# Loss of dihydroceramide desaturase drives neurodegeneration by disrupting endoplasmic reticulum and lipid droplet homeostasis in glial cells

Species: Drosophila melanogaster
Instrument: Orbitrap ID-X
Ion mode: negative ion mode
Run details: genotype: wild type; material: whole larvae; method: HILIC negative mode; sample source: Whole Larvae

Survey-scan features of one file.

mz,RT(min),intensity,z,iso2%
139.976,12.47,1.2e4,-,-
72.970,12.48,1.5e5,-,-
154.915,12.48,8.7e4,-,-
162.960,12.48,7.4e4,-,-
358.799,12.48,6.9e4,-,-
278.852,12.48,3.7e4,-,-
210.882,12.48,1.9e4,-,-
414.765,12.48,1.8e4,-,-
128.035,12.49,8.8e4,-,-
114.980,12.49,7.8e4,1,-
95.986,12.49,5.6e4,-,-
292.828,12.49,4.3e4,-,-
414.767,12.49,1.6e4,-,-
336.817,12.49,1.6e4,-,-
294.825,12.49,1.3e4,-,-
156.914,12.49,1.2e4,-,-
112.052,12.50,4.3e4,-,-
141.021,12.50,2.4e4,-,-
156.946,12.51,7.5e4,-,-
123.902,12.52,2.3e4,-,-
99.020,12.53,5.2e4,-,-
382.818,12.53,2.0e4,-,-
212.913,12.56,5.2e4,-,-
100.986,12.59,2.0e5,-,-
118.958,12.60,5.0e4,-,-
94.981,12.60,1.3e5,-,-
156.946,12.62,1.1e5,-,-
144.975,12.66,6.9e4,-,-
103.040,12.69,2.3e4,-,-
97.041,12.70,2.7e4,-,-
93.009,12.72,1.9e5,-,-
156.946,12.74,1.4e5,-,-
196.939,12.74,5.2e4,-,-
112.052,12.74,4.0e4,-,-
103.040,12.74,2.4e4,-,-
100.986,12.75,1.7e5,-,-
91.030,12.79,2.6e4,-,-
178.051,12.80,7.8e4,-,-
141.021,12.80,2.7e4,-,-
196.939,12.81,5.1e4,-,-
